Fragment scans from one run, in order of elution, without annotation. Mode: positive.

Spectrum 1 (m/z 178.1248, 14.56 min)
    m/z 90.988, Int. 29
    m/z 91.054, Int. 97
    m/z 119.050, Int. 164
    m/z 120.086, Int. 34
    m/z 136.089, Int. 42
    m/z 138.070, Int. 41
    m/z 152.115, Int. 37
    m/z 155.937, Int. 60
    m/z 178.125, Int. 999

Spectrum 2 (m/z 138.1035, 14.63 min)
    m/z 97.101, Int. 47
    m/z 109.077, Int. 82
    m/z 138.105, Int. 999

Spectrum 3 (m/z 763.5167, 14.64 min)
    m/z 101.071, Int. 999
    m/z 102.074, Int. 72
    m/z 216.928, Int. 100
    m/z 226.954, Int. 306
    m/z 362.934, Int. 118
    m/z 430.913, Int. 99
    m/z 490.876, Int. 84
    m/z 556.860, Int. 173
    m/z 558.858, Int. 82
    m/z 761.075, Int. 90

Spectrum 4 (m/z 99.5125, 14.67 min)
    m/z 87.892, Int. 72
    m/z 88.004, Int. 315
    m/z 89.005, Int. 93
    m/z 97.009, Int. 999
    m/z 98.007, Int. 186

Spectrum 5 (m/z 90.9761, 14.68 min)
    m/z 78.998, Int. 181
    m/z 85.147, Int. 111
    m/z 88.003, Int. 999
    m/z 89.002, Int. 437

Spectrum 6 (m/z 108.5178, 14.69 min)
    m/z 77.964, Int. 155
    m/z 86.007, Int. 155
    m/z 87.004, Int. 999
    m/z 88.006, Int. 175
    m/z 95.012, Int. 320
    m/z 96.010, Int. 645
    m/z 97.011, Int. 131
    m/z 98.013, Int. 659
    m/z 105.008, Int. 271
    m/z 106.012, Int. 209

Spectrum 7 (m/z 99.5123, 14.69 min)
    m/z 82.997, Int. 46
    m/z 87.004, Int. 258
    m/z 88.002, Int. 302
    m/z 89.002, Int. 84
    m/z 92.947, Int. 37
    m/z 95.101, Int. 49
    m/z 96.976, Int. 44
    m/z 97.010, Int. 999
    m/z 97.030, Int. 43
    m/z 98.008, Int. 113

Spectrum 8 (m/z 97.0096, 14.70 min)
    m/z 77.998, Int. 135
    m/z 86.008, Int. 281
    m/z 87.003, Int. 999
    m/z 88.003, Int. 125
    m/z 94.941, Int. 100
    m/z 95.010, Int. 80
    m/z 97.006, Int. 397

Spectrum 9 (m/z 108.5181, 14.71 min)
    m/z 77.996, Int. 70
    m/z 86.006, Int. 168
    m/z 87.004, Int. 999
    m/z 88.006, Int. 50
    m/z 88.953, Int. 46
    m/z 96.009, Int. 666
    m/z 98.014, Int. 266
    m/z 99.014, Int. 41
    m/z 100.012, Int. 48
    m/z 107.017, Int. 109

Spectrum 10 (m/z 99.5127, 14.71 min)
    m/z 78.000, Int. 90
    m/z 87.004, Int. 373
    m/z 87.931, Int. 38
    m/z 88.004, Int. 310
    m/z 89.004, Int. 32
    m/z 90.948, Int. 70
    m/z 92.947, Int. 34
    m/z 96.010, Int. 365
    m/z 97.010, Int. 999
    m/z 98.000, Int. 34

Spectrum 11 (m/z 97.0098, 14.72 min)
    m/z 85.007, Int. 145
    m/z 87.004, Int. 999
    m/z 90.945, Int. 113
    m/z 95.011, Int. 150

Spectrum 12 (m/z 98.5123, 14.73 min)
    m/z 77.998, Int. 89
    m/z 84.011, Int. 54
    m/z 87.004, Int. 999
    m/z 88.005, Int. 160
    m/z 88.024, Int. 78
    m/z 90.947, Int. 69
    m/z 95.013, Int. 54
    m/z 95.030, Int. 63
    m/z 96.009, Int. 604
    m/z 97.009, Int. 304

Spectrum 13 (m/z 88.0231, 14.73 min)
    m/z 74.936, Int. 999
    m/z 77.999, Int. 759
    m/z 86.006, Int. 959

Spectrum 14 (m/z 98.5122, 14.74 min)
    m/z 77.997, Int. 333
    m/z 78.022, Int. 229
    m/z 87.004, Int. 403
    m/z 87.037, Int. 134
    m/z 88.004, Int. 557
    m/z 90.005, Int. 144
    m/z 90.948, Int. 134
    m/z 95.010, Int. 124
    m/z 96.009, Int. 999
    m/z 97.010, Int. 244

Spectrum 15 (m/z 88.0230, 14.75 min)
    m/z 76.835, Int. 500
    m/z 86.506, Int. 999

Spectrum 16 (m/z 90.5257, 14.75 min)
    m/z 79.019, Int. 36
    m/z 87.004, Int. 999
    m/z 88.003, Int. 220
    m/z 88.023, Int. 236

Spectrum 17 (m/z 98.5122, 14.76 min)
    m/z 77.977, Int. 55
    m/z 78.038, Int. 90
    m/z 85.013, Int. 59
    m/z 87.004, Int. 999
    m/z 87.060, Int. 96
    m/z 90.007, Int. 79
    m/z 95.011, Int. 158
    m/z 95.035, Int. 158
    m/z 96.010, Int. 644

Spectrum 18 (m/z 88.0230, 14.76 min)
    m/z 77.992, Int. 836
    m/z 84.502, Int. 999
    m/z 86.008, Int. 604
    m/z 86.505, Int. 859

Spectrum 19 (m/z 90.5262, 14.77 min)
    m/z 77.999, Int. 89
    m/z 79.019, Int. 265
    m/z 86.005, Int. 73
    m/z 86.018, Int. 100
    m/z 86.954, Int. 42
    m/z 87.004, Int. 999
    m/z 88.004, Int. 121
    m/z 88.022, Int. 215

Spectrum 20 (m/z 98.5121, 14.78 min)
    m/z 77.999, Int. 100
    m/z 86.009, Int. 115
    m/z 87.005, Int. 999
    m/z 88.953, Int. 85
    m/z 90.947, Int. 81
    m/z 95.021, Int. 69
    m/z 96.009, Int. 957
    m/z 97.008, Int. 154

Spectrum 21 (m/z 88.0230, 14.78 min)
    m/z 75.989, Int. 522
    m/z 86.006, Int. 999

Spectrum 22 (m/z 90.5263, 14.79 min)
    m/z 78.000, Int. 83
    m/z 79.018, Int. 207
    m/z 86.014, Int. 35
    m/z 87.004, Int. 999
    m/z 87.870, Int. 45
    m/z 88.008, Int. 57
    m/z 88.024, Int. 326
    m/z 89.024, Int. 86

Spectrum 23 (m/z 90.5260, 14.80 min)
    m/z 77.998, Int. 61
    m/z 79.020, Int. 84
    m/z 82.997, Int. 34
    m/z 87.004, Int. 999
    m/z 88.020, Int. 161

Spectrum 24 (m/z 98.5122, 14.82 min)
    m/z 78.000, Int. 49
    m/z 86.008, Int. 173
    m/z 87.005, Int. 705
    m/z 89.004, Int. 47
    m/z 90.947, Int. 102
    m/z 96.009, Int. 999
    m/z 96.113, Int. 42
    m/z 97.011, Int. 35

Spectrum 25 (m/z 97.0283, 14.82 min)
    m/z 77.996, Int. 70
    m/z 86.008, Int. 229
    m/z 86.976, Int. 103
    m/z 87.004, Int. 999
    m/z 87.125, Int. 72
    m/z 95.013, Int. 82

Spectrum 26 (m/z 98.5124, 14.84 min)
    m/z 77.998, Int. 131
    m/z 86.007, Int. 121
    m/z 87.004, Int. 970
    m/z 88.009, Int. 33
    m/z 90.946, Int. 57
    m/z 93.066, Int. 32
    m/z 95.011, Int. 89
    m/z 96.010, Int. 999
    m/z 97.006, Int. 60

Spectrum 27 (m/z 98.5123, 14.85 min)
    m/z 85.057, Int. 42
    m/z 87.004, Int. 999
    m/z 88.001, Int. 56
    m/z 88.950, Int. 47
    m/z 90.948, Int. 124
    m/z 95.011, Int. 79
    m/z 96.010, Int. 950
    m/z 96.039, Int. 40

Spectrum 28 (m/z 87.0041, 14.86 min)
    m/z 77.005, Int. 300
    m/z 84.015, Int. 737
    m/z 87.007, Int. 999

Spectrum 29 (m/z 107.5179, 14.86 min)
    m/z 75.011, Int. 132
    m/z 84.017, Int. 102
    m/z 86.006, Int. 387
    m/z 87.004, Int. 192
    m/z 93.021, Int. 999
    m/z 95.014, Int. 344
    m/z 95.029, Int. 154
    m/z 96.011, Int. 105
    m/z 97.011, Int. 85
    m/z 97.993, Int. 119

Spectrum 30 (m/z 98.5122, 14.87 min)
    m/z 86.005, Int. 65
    m/z 87.004, Int. 999
    m/z 88.006, Int. 52
    m/z 90.949, Int. 99
    m/z 95.012, Int. 144
    m/z 96.010, Int. 690

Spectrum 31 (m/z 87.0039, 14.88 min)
    m/z 84.015, Int. 999

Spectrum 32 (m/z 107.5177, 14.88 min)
    m/z 75.010, Int. 81
    m/z 82.970, Int. 71
    m/z 84.017, Int. 102
    m/z 86.009, Int. 462
    m/z 89.964, Int. 56
    m/z 93.020, Int. 999
    m/z 95.013, Int. 353
    m/z 97.951, Int. 88
    m/z 98.953, Int. 74
    m/z 104.018, Int. 106

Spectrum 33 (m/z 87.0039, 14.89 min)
    m/z 75.009, Int. 915
    m/z 84.015, Int. 999
    m/z 87.005, Int. 626

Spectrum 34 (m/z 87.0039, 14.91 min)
    m/z 75.007, Int. 693
    m/z 82.987, Int. 387
    m/z 84.014, Int. 999
    m/z 87.005, Int. 632

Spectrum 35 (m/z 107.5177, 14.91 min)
    m/z 75.013, Int. 200
    m/z 77.997, Int. 155
    m/z 84.015, Int. 427
    m/z 86.007, Int. 999
    m/z 87.003, Int. 161
    m/z 90.903, Int. 166
    m/z 93.005, Int. 372
    m/z 93.021, Int. 871
    m/z 96.009, Int. 233
    m/z 102.028, Int. 172

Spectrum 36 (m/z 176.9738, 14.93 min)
    m/z 84.958, Int. 96
    m/z 112.992, Int. 85
    m/z 131.003, Int. 638
    m/z 148.984, Int. 129
    m/z 149.015, Int. 857
    m/z 155.979, Int. 134
    m/z 159.968, Int. 175
    m/z 167.024, Int. 999
    m/z 168.995, Int. 104
    m/z 176.971, Int. 298

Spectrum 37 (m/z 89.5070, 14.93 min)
    m/z 86.006, Int. 70
    m/z 87.004, Int. 999

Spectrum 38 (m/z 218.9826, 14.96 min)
    m/z 98.975, Int. 396
    m/z 113.965, Int. 198
    m/z 131.001, Int. 207
    m/z 149.014, Int. 224
    m/z 155.983, Int. 224
    m/z 167.025, Int. 392
    m/z 177.009, Int. 999
    m/z 195.013, Int. 304
    m/z 195.966, Int. 154
    m/z 217.109, Int. 858

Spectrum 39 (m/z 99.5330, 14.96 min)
    m/z 77.999, Int. 96
    m/z 87.004, Int. 999
    m/z 88.005, Int. 32
    m/z 90.948, Int. 131
    m/z 96.010, Int. 596
    m/z 97.010, Int. 41

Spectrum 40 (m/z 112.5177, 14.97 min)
    m/z 87.004, Int. 441
    m/z 88.004, Int. 377
    m/z 89.001, Int. 283
    m/z 90.948, Int. 887
    m/z 96.009, Int. 282
    m/z 97.010, Int. 999
    m/z 98.007, Int. 245
    m/z 99.014, Int. 784
    m/z 106.015, Int. 330
    m/z 108.959, Int. 211

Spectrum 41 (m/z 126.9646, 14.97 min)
    m/z 79.019, Int. 84
    m/z 83.952, Int. 60
    m/z 84.959, Int. 999
    m/z 93.020, Int. 117
    m/z 97.048, Int. 63
    m/z 115.961, Int. 71
    m/z 116.037, Int. 97
    m/z 116.972, Int. 209
    m/z 120.983, Int. 149
    m/z 125.083, Int. 101

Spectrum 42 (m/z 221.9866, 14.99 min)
    m/z 83.087, Int. 182
    m/z 126.963, Int. 145
    m/z 138.975, Int. 165
    m/z 141.957, Int. 223
    m/z 152.045, Int. 173
    m/z 159.970, Int. 999
    m/z 177.984, Int. 210
    m/z 182.988, Int. 359
    m/z 188.128, Int. 219
    m/z 220.008, Int. 140

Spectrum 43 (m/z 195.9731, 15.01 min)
    m/z 90.947, Int. 279
    m/z 126.961, Int. 147
    m/z 135.045, Int. 281
    m/z 150.973, Int. 205
    m/z 155.976, Int. 572
    m/z 164.987, Int. 132
    m/z 173.987, Int. 999
    m/z 174.984, Int. 159
    m/z 191.998, Int. 190
    m/z 194.118, Int. 144

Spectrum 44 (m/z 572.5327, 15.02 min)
    m/z 166.016, Int. 149
    m/z 357.177, Int. 176
    m/z 460.690, Int. 154
    m/z 463.172, Int. 149
    m/z 478.502, Int. 167
    m/z 489.258, Int. 149
    m/z 526.506, Int. 999
    m/z 531.512, Int. 154
    m/z 534.688, Int. 176
    m/z 549.191, Int. 163

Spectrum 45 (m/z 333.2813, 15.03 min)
    m/z 76.074, Int. 679
    m/z 123.121, Int. 719
    m/z 135.082, Int. 879
    m/z 149.015, Int. 519
    m/z 183.123, Int. 679
    m/z 227.971, Int. 699
    m/z 257.034, Int. 699
    m/z 286.044, Int. 639
    m/z 309.905, Int. 659
    m/z 310.917, Int. 999

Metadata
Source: Mus musculus
MS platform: maXis
Preparation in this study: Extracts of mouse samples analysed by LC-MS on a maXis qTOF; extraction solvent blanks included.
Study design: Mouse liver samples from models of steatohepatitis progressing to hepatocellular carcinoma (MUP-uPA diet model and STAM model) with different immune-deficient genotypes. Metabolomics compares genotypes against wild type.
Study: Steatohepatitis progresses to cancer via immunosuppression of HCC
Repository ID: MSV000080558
